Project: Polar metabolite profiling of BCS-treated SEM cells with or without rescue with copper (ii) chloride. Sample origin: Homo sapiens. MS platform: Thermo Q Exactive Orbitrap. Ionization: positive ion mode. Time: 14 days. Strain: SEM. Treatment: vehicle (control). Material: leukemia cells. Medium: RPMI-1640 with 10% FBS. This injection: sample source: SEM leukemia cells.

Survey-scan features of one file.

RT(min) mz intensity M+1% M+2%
0.99 237.196 2.5e6 14 -
1.73 577.516 8.2e5 45 -
1.75 836.535 2.9e6 60 -
1.75 887.558 1.4e6 58 -
1.78 790.554 8.1e6 46 56
1.78 904.585 6.8e6 49 -
1.78 627.530 2.9e6 49 -
1.78 838.549 2.6e6 44 27
1.78 902.388 2.5e6 56 17
1.78 885.361 1.4e6 59 -
1.78 902.570 1.3e6 41 -
1.78 762.522 1.2e6 38 81
1.78 605.549 1.1e6 38 -
1.78 788.537 1.0e6 52 -
1.78 918.367 9.1e5 55 -
1.78 814.555 8.9e5 52 -
1.78 629.545 8.3e5 49 -
1.80 391.283 9.9e6 27 -
1.80 752.550 5.0e6 50 21
1.80 750.533 3.5e6 50 -
1.80 766.529 3.5e6 58 -
1.80 776.549 3.2e6 55 -
1.80 724.522 2.7e6 51 20
1.80 778.566 2.6e6 40 -
1.80 794.561 2.6e6 49 -
1.80 748.518 2.6e6 43 -
1.80 674.280 2.5e6 30 -
1.80 538.519 2.5e6 31 -
1.80 663.451 1.9e6 44 -
1.80 680.473 1.8e6 47 -
1.80 676.295 1.5e6 - -
1.80 882.598 1.3e6 60 24
1.80 87.623 1.3e6 - -
1.80 658.288 1.3e6 - -
1.80 654.329 1.1e6 - -
1.80 880.581 1.0e6 75 -
1.80 691.307 9.0e5 - -
1.80 721.502 8.6e5 - -
1.80 684.196 8.2e5 - -
1.82 834.596 1.6e7 52 -
1.82 832.581 1.4e7 51 -
1.82 768.545 8.2e6 48 25
1.82 149.023 4.8e6 10 -
1.82 818.600 2.0e6 62 -
1.82 446.991 1.7e6 - -
1.82 856.576 1.6e6 55 -
1.82 860.607 1.4e6 58 -
1.82 804.547 1.3e6 57 -
1.82 858.591 1.2e6 57 -
1.82 722.506 1.1e6 41 -
1.82 780.581 8.7e5 58 -
1.82 830.564 8.7e5 61 -
1.82 87.734 8.7e5 - -
1.82 462.966 8.6e5 - -
1.85 442.036 3.8e7 17 6
1.85 810.594 2.4e7 49 -
1.85 808.579 2.2e7 54 -
1.85 784.577 1.5e7 49 -
1.85 806.563 1.4e7 51 -
1.85 782.562 1.2e7 43 -
1.85 812.609 1.1e7 49 -
1.85 474.008 1.0e7 19 10
1.85 836.605 7.5e6 47 -
1.85 794.598 6.4e6 53 -
1.85 744.549 4.0e6 49 -
1.85 768.582 4.0e6 47 -
1.85 792.583 3.7e6 49 -
1.85 820.615 3.7e6 60 -
1.85 780.546 3.5e6 50 -
1.85 770.597 2.5e6 37 -
1.85 718.533 2.0e6 58 -
1.85 399.248 1.8e6 - -
1.85 406.998 1.7e6 - -
1.85 87.510 1.7e6 - -
1.85 105.033 1.6e6 - -
1.85 796.576 1.5e6 47 -
1.85 338.341 1.4e6 - -
1.85 84.284 1.2e6 - -
1.85 312.325 1.2e6 - -
1.85 854.560 1.1e6 67 -
1.85 89.842 9.9e5 - -
1.85 378.967 9.2e5 - -
1.85 866.032 9.1e5 40 -
1.85 700.565 9.1e5 57 -
1.85 870.988 8.4e5 42 -
1.87 760.576 1.1e8 46 14
1.87 786.593 6.9e7 52 -
1.87 788.608 5.5e7 43 12
1.87 732.549 4.5e7 45 26
1.87 758.561 2.6e7 50 -
1.87 746.565 1.1e7 46 17
1.87 746.601 7.9e6 46 -
1.87 796.614 6.6e6 51 -
1.87 774.592 6.4e6 44 9
1.87 718.569 6.1e6 47 -
1.87 814.625 5.7e6 48 22
1.87 84.508 5.2e6 - -
1.87 772.576 5.2e6 47 -
1.87 730.533 4.8e6 44 -
1.87 744.586 3.5e6 55 -
